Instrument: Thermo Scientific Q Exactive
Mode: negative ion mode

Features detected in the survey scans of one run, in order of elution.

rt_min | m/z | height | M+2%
3.76 | 343.899 | 5.2e4 | -
3.76 | 299.202 | 5.2e4 | -
3.76 | 302.928 | 3.4e4 | -
3.76 | 138.013 | 1.6e4 | -
3.76 | 421.877 | 1.4e4 | -
3.77 | 295.264 | 2.6e4 | -
3.77 | 222.077 | 2.2e4 | -
3.77 | 307.969 | 2.0e4 | -
3.77 | 147.023 | 1.9e4 | -
3.77 | 83.050 | 1.5e4 | -
3.77 | 252.930 | 1.5e4 | -
3.77 | 185.963 | 1.5e4 | -
3.78 | 309.280 | 5.1e4 | -
3.78 | 85.974 | 1.8e4 | -
3.78 | 129.031 | 1.3e4 | -
3.80 | 283.932 | 3.8e4 | -
3.80 | 380.906 | 3.1e4 | -
3.80 | 206.943 | 2.3e4 | -
3.80 | 143.008 | 2.2e4 | -
3.80 | 340.331 | 1.5e4 | -
3.81 | 313.079 | 4.6e4 | -
3.81 | 459.327 | 4.0e4 | -
3.81 | 215.052 | 3.9e4 | -
3.81 | 118.005 | 3.7e4 | -
3.81 | 346.260 | 3.4e4 | -
3.81 | 279.961 | 3.4e4 | -
3.81 | 257.925 | 3.3e4 | -
3.81 | 249.150 | 3.1e4 | -
3.81 | 325.312 | 2.7e4 | -
3.81 | 368.362 | 2.7e4 | -
3.81 | 91.030 | 2.6e4 | -
3.81 | 379.253 | 2.1e4 | -
3.81 | 155.083 | 2.0e4 | -
3.81 | 253.093 | 1.7e4 | -
3.81 | 172.106 | 1.7e4 | -
3.81 | 641.537 | 1.7e4 | -
3.81 | 685.591 | 1.5e4 | -
3.81 | 241.057 | 1.3e4 | -
3.82 | 279.164 | 3.6e4 | -
3.82 | 353.201 | 3.1e4 | -
